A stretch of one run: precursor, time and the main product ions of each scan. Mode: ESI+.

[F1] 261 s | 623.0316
Main peaks: m/z 331.9427 351.9505 393.9629 413.9697 415.9657 455.9825 475.9884 477.9852 540.0035 558.0149 623.0313
Other peaks: m/z 269.9224 287.9342 289.9297 290.9146 395.9573 457.9794 541.0057

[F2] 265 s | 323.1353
Main peaks: m/z 81.0352 130.9743 148.9861 166.9988 251.1077 323.1345
Other peaks: m/z 70.0221 95.0536 110.0407 112.9596 120.0530 138.0076 168.9909 187.0886 205.0135 223.0302 252.1095 263.1367

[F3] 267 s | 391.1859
Main peaks: m/z 211.0595 318.1173 335.1214 359.1577 360.1615 374.1826 375.1851 391.1855
Other peaks: m/z 126.9935 147.0557 154.9927 181.0454 195.0265 212.0631 227.0564 303.0923 336.1273 376.1833

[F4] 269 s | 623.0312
Main peaks: m/z 331.9432 393.9624 413.9702 415.9648 455.9822 475.9888 477.9843 540.0032 541.0062 558.0137 623.0314
Other peaks: m/z 269.9223 287.9344 289.9293 290.9138 351.9500 353.9466 457.9773

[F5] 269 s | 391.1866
Main peaks: m/z 211.0591 335.1184 359.1581 360.1619 374.1821 375.1859 391.1867
Other peaks: m/z 154.9910 195.0238 195.0651 227.0558 303.0933 318.1169 319.1185 336.1216 361.1694 376.1823 389.2141

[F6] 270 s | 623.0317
Main peaks: m/z 331.9435 393.9630 413.9698 415.9650 455.9825 475.9893 477.9850 540.0035 558.0143 623.0315
Other peaks: m/z 269.9222 289.9299 290.9136 351.9503 353.9463 373.9548 457.9780 541.0065

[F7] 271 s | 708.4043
Main peaks: m/z 86.0630 104.0225 129.0743 228.1163 242.1677 260.1825 291.0697 300.1425 341.2094 376.1615 404.1611 405.1645 437.1882 475.2036 527.2788 590.2273 600.4033 703.3143

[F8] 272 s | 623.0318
Main peaks: m/z 331.9424 393.9630 413.9699 415.9654 455.9825 475.9886 477.9847 540.0037 558.0151 623.0316
Other peaks: m/z 269.9244 289.9297 290.9127 351.9519 373.9542 395.9593 457.9784 541.0051

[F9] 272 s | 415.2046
Main peaks: m/z 107.0550 119.0569 120.0602 135.0537
Other peaks: m/z 91.0216 133.0372

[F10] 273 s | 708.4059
Main peaks: m/z 86.0632 104.0224 120.0529 129.0740 189.0663 207.0799 228.1159 231.0601 260.1841 283.1370 284.1472 291.0711 300.1436 341.2078 376.1628 404.1615 437.1864 438.1944

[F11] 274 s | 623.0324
Main peaks: m/z 331.9435 393.9640 413.9705 415.9660 455.9818 475.9894 477.9846 540.0037 558.0151 623.0316
Other peaks: m/z 269.9220 289.9304 290.9145 351.9500 353.9460 373.9565 457.9786 541.0060

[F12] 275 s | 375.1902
Main peaks: m/z 179.0307 211.0597 319.1247 343.1627 344.1660 358.1868 359.1900 375.1902
Other peaks: m/z 138.9951 154.9919 195.0632 212.0633 287.0971 302.1210 315.1302 320.1287 345.1626 360.1876

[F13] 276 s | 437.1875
Main peaks: m/z 375.1906 397.1730 398.1758 415.1848 437.1881
Other peaks: m/z 70.0294 120.0543 129.0754 183.1287 303.1056 343.1641 358.1878 376.1968 399.1782 412.6736 416.1868 421.1812 421.6818

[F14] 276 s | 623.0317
Main peaks: m/z 331.9442 393.9627 413.9702 415.9661 455.9827 475.9888 477.9844 540.0037 558.0143 623.0316
Other peaks: m/z 287.9338 289.9301 290.9154 333.9390 351.9503 353.9458 457.9792 541.0051

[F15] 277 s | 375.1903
Main peaks: m/z 179.0308 211.0596 319.1244 343.1629 344.1660 358.1867 359.1898 375.1900
Other peaks: m/z 138.9949 154.9912 195.0633 212.0632 287.0970 302.1214 315.1290 320.1289 345.1622 360.1862

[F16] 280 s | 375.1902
Main peaks: m/z 211.0589 319.1255 343.1617 344.1653 358.1867 359.1905 375.1897
Other peaks: m/z 130.9749 148.9867 154.9908 179.0290 195.0641 287.0941 302.1200 315.1291 320.1288 345.1604 360.1868

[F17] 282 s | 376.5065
Main peaks: m/z 84.0474 120.0523 130.9740 148.9876 154.9890 167.0012 211.0599 223.0298 318.2257 319.1278 343.1650 358.1870 359.1916 360.1838
Other peaks: m/z 86.0626 112.9624 344.1724 374.2312

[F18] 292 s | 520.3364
Main peaks: m/z 104.0761 184.0518 520.3345
Other peaks: m/z 86.0628 124.9710 129.0743 136.0480 185.0537 337.2609 502.3261 517.3143

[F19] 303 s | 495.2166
Main peaks: m/z 105.0030 184.0519 211.0589 439.1520 495.2153
Other peaks: m/z 70.0285 86.0629 104.0763 106.0065 129.0737 154.9904 195.0650 373.1737 374.1798 422.1461 440.1565 475.2022 478.2092

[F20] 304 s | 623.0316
Main peaks: m/z 331.9430 393.9624 413.9694 415.9649 455.9819 475.9885 477.9849 540.0036 558.0146 623.0311
Other peaks: m/z 287.9333 289.9296 351.9506 353.9461 373.9562 395.9598 457.9775 541.0051

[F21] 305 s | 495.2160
Main peaks: m/z 105.0027 211.0595 439.1505 495.2158
Other peaks: m/z 106.0058 138.9957 154.9911 184.0514 195.0632 212.0641 373.1750 374.1782 383.0854 440.1524 441.1472 478.2121 479.2126

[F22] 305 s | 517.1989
Main peaks: m/z 184.0517 517.1979
Other peaks: m/z 111.9989 120.0528 127.0575 129.0768 130.9762 239.1000 457.1820 514.3607 515.3073 515.3652

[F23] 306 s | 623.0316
Main peaks: m/z 331.9435 393.9632 413.9702 415.9652 455.9829 475.9895 477.9847 540.0039 558.0148 623.0314
Other peaks: m/z 125.9640 289.9303 333.9382 351.9504 353.9457 373.9557 457.9785 541.0051

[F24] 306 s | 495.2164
Main peaks: m/z 105.0030 211.0592 439.1528 495.2150
Other peaks: m/z 106.0062 154.9921 195.0621 196.0699 212.0629 318.1177 373.1746 374.1782 422.1466 423.1522 440.1529 478.2153 479.2135

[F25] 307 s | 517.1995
Main peaks: m/z 184.0533 517.1978
Other peaks: m/z 70.0300 86.0631 102.0246 110.0419 120.0523 124.9723 129.0755 148.9879 155.0590 211.1208 515.3112 515.3693

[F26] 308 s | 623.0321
Main peaks: m/z 331.9431 393.9630 413.9702 415.9648 455.9824 475.9881 477.9849 540.0038 558.0148 623.0312
Other peaks: m/z 269.9228 289.9292 291.9254 311.9346 351.9505 373.9549 457.9784 541.0062

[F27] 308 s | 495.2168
Main peaks: m/z 105.0029 211.0596 439.1505 495.2166
Other peaks: m/z 70.0299 106.0071 110.0405 154.9915 195.0623 373.1752 374.1833 375.1789 422.1498 440.1543 441.1521 478.2146 479.2174 493.3070

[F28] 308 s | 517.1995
Main peaks: m/z 515.3654 517.2000
Other peaks: m/z 110.0403 120.0512 130.9770 148.9866 184.0538 333.0652 379.2018 384.1882

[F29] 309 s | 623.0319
Main peaks: m/z 331.9432 393.9625 413.9699 415.9660 455.9830 475.9896 477.9846 540.0040 558.0151 623.0317
Other peaks: m/z 125.9639 269.9231 287.9345 289.9297 333.9380 351.9511 457.9797 541.0060

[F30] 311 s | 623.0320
Main peaks: m/z 331.9428 393.9626 413.9699 415.9655 455.9823 475.9893 477.9852 540.0035 558.0150 623.0314
Other peaks: m/z 289.9298 290.9148 291.9251 351.9500 353.9453 373.9569 457.9801 541.0064

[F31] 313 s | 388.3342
Main peaks: m/z 114.0621 132.0748 283.2493 284.2527 388.3346
Other peaks: m/z 88.0430 133.0791 150.0861 285.2576

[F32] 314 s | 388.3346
Main peaks: m/z 132.0748 283.2500 284.2523
Other peaks: m/z 70.0298 88.0424 114.0616 130.9759 133.0770 150.0873 285.2532 388.3310

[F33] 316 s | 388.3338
Main peaks: m/z 114.0622 132.0747 283.2487 284.2549 388.3328
Other peaks: m/z 86.0633 88.0422 95.0538 130.9746 133.0781 148.9875 150.0847 223.0438 225.0239 299.0479

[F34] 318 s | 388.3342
Main peaks: m/z 132.0750 167.0322 207.0140 223.0459 225.0242 226.0265 283.2491 284.2531 299.0487
Other peaks: m/z 70.0271 114.0627 133.0801 149.0204 208.0130 208.9897 227.0245 281.0375 388.3353

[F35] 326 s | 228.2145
Main peaks: m/z 88.0425 125.0407 148.0621 228.2138
Other peaks: m/z 95.0537 98.9443 102.0592 116.0773 130.9734 137.0811 181.0725

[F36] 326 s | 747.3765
Main peaks: m/z 747.3774
Other peaks: m/z 194.9820 195.0631 211.0615 283.1161 360.1811 371.1665 372.1599 489.2808 517.2704 518.2798 534.2724 537.2975 568.2805 570.2920 691.3176 730.3674 745.5095

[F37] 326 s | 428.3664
Main peaks: m/z 309.2664 310.2714 428.3684
Other peaks: m/z 83.0511 311.2746

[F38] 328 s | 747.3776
Main peaks: m/z 747.3780
Other peaks: m/z 131.0080 169.1103 194.9834 211.0623 311.2827 517.2851 518.2791 537.2994 538.3115 568.2729 691.3151 731.3917

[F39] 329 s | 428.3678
Main peaks: m/z 309.2666 310.2700
Other peaks: m/z 84.0474 97.0682 135.0906 311.2776 428.3655

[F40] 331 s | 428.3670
Main peaks: m/z 309.2658 310.2702
Other peaks: m/z 81.0354 95.0523 107.0558 109.0699 135.0893 311.2794 428.3664

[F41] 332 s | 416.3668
Main peaks: m/z 283.2487 297.2665 298.2690
Other peaks: m/z 284.2528 299.2740 416.3626

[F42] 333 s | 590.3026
Main peaks: m/z 311.2825 312.2859
Other peaks: m/z 244.0670 313.2881 510.3413 511.3503 547.2841

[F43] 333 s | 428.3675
Main peaks: m/z 84.0460 309.2670 310.2684
Other peaks: m/z 81.0357 95.0510 109.0695 128.0442 284.0742 285.2299 301.0993 311.2818 428.3723

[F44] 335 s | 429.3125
Main peaks: m/z 309.2674 429.3129
Other peaks: m/z 99.0130 129.0754 301.1007 310.2691 311.2773 327.2772 427.1506

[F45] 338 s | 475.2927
Main peaks: m/z 251.0304 252.0339 307.0976 308.0999 363.1627 364.1657 473.3389
Other peaks: m/z 147.0930 253.0363 269.0400 365.1721 419.2286

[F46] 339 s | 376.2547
Main peaks: m/z 86.0264 117.0412 119.0568 131.0585 145.0756 146.0797 157.0769 159.0932 185.1112 376.2546
Other peaks: m/z 98.0293 120.0600 129.0437 143.0601 160.0953 171.0953 230.1342 249.1519

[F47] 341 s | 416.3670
Main peaks: m/z 132.0746 311.2823 312.2856 416.3665
Other peaks: m/z 70.0296 88.0423 114.0620 133.0787 150.0874 251.0307 283.2483

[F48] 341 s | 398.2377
Main peaks: m/z 398.2372
Other peaks: m/z 283.2503 297.2643 396.2296

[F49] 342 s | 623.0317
Main peaks: m/z 331.9432 393.9633 413.9707 415.9662 455.9818 475.9891 477.9846 540.0034 558.0146 623.0311
Other peaks: m/z 289.9289 333.9395 351.9507 353.9465 395.9579 457.9785 541.0040 620.4397

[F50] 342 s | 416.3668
Main peaks: m/z 132.0749 311.2828 312.2861 416.3650
Other peaks: m/z 88.0420 114.0630 133.0780 150.0881 251.0305 283.2483 297.2621 313.2892

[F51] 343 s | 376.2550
Main peaks: m/z 86.0261 117.0404 119.0567 131.0582 145.0752 146.0786 159.0932
Other peaks: m/z 91.0219 118.0444 120.0592 130.0491 133.0753 143.0591 157.0781 160.0966 171.0957 185.1109 376.2540

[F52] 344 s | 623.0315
Main peaks: m/z 331.9431 351.9489 393.9631 413.9707 415.9654 455.9817 475.9892 477.9844 540.0031 558.0146 623.0311
Other peaks: m/z 269.9234 289.9306 291.9257 329.9477 333.9390 457.9787 541.0062

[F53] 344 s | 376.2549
Main peaks: m/z 86.0265 117.0411 119.0567 131.0584 145.0758 146.0796 159.0931
Other peaks: m/z 91.0221 118.0433 120.0592 129.0414 133.0738 143.0594 157.0762 160.0971 185.1111 249.1477 376.2572

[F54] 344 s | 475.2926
Main peaks: m/z 251.0304 252.0350 307.0975 308.0997 363.1624 364.1667
Other peaks: m/z 105.0030 147.0921 269.0428 325.1091 365.1655 419.2279

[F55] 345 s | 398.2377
Main peaks: m/z 283.2493 398.2377
Other peaks: m/z 84.0478 145.0735 297.2712

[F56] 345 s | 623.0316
Main peaks: m/z 331.9426 393.9627 413.9690 415.9648 455.9816 475.9890 477.9847 540.0033 558.0150 623.0317
Other peaks: m/z 269.9228 289.9292 291.9251 351.9505 373.9568 395.9581 457.9793 541.0063

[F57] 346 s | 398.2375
Main peaks: m/z 283.2510 398.2373
Other peaks: m/z 297.2611

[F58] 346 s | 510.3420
Main peaks: m/z 234.0530 311.2823 312.2833
Other peaks: m/z 70.0298 155.0570 183.1288 235.0516 244.0701 507.2697

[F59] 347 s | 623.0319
Main peaks: m/z 331.9430 393.9630 413.9701 415.9658 455.9819 475.9892 477.9847 540.0039 558.0150 623.0313
Other peaks: m/z 269.9222 289.9291 291.9254 329.9485 351.9500 373.9536 457.9771 541.0067

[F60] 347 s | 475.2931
Main peaks: m/z 251.0315 252.0342 307.0969 308.1003 363.1627 364.1680
Other peaks: m/z 105.0031 138.9957 147.0885 174.9949 195.0612 223.0444 245.0444 309.1009 311.2834 419.2303

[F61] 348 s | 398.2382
Main peaks: m/z 110.0413 285.2212 297.2663 340.3532 398.2368

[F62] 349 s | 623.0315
Main peaks: m/z 331.9429 351.9496 393.9632 413.9698 415.9655 455.9827 475.9898 477.9844 540.0036 558.0143 623.0311
Other peaks: m/z 287.9342 289.9290 290.9141 333.9381 353.9448 457.9782 541.0056

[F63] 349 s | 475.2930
Main peaks: m/z 251.0303 252.0350 307.0967 308.1017 363.1630 364.1647
Other peaks: m/z 105.0022 253.0363 269.0448 309.1050 325.1065 419.2260

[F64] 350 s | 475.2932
Main peaks: m/z 251.0309 252.0340 307.0969 308.1001 363.1632 364.1650
Other peaks: m/z 253.0351 269.0413 309.1020

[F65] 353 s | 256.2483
Main peaks: m/z 102.0607 256.2477
Other peaks: m/z 88.0424 100.0443

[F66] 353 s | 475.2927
Main peaks: m/z 251.0309 252.0342 307.0974 308.1000 363.1628 364.1653
Other peaks: m/z 365.1683 419.2296

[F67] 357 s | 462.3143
Main peaks: m/z 350.1838 462.3140
Other peaks: m/z 223.0434 225.0251 351.1996 352.1974 381.2860

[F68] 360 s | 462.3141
Main peaks: m/z 350.1839 462.3125
Other peaks: m/z 171.1160 225.0256 299.0496 333.1615 351.1845 459.3479

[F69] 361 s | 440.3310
Main peaks: m/z 152.0455 180.0432 311.2827 325.2978
Other peaks: m/z 109.0335 153.0499 181.0296 183.0463 183.1331 229.1384 312.2851 437.1944

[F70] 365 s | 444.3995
Main peaks: m/z 311.2829 312.2856 325.2992
Other peaks: m/z 95.0531 313.2867 326.3037 444.3977

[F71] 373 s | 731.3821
Main peaks: m/z 731.3823
Other peaks: m/z 194.9838 195.0612 211.0602 372.1652 481.2359 511.1940 520.2968 521.3019 522.3000 537.3036 658.3123 675.3149 676.3160 677.3154 714.3851 715.3857 716.3819

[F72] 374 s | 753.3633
Main peaks: m/z 753.3654
Other peaks: m/z 189.0736 360.1788 523.4680 558.2775 579.5358

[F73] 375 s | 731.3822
Main peaks: m/z 731.3832
Other peaks: m/z 194.9825 195.0637 211.0588 212.0582 347.0654 520.2993 521.2943 659.3020 675.3248 676.3216 677.3325 714.3751 715.3755 716.3823 717.3820

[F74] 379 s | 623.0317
Main peaks: m/z 331.9431 351.9500 393.9635 413.9691 415.9660 455.9820 475.9895 477.9850 540.0032 558.0151 623.0316
Other peaks: m/z 269.9221 289.9305 333.9411 353.9452 395.9581 457.9794 541.0075

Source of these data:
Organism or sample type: Staphylococcus sp.
Acquired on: impact HD
Medium: TSB
Setting: human skin isolate
Material: culture extract of skin isolate
Extract: SPE HLB, 100% MeOH elution
Project: Human Skin Microbiome Isolates
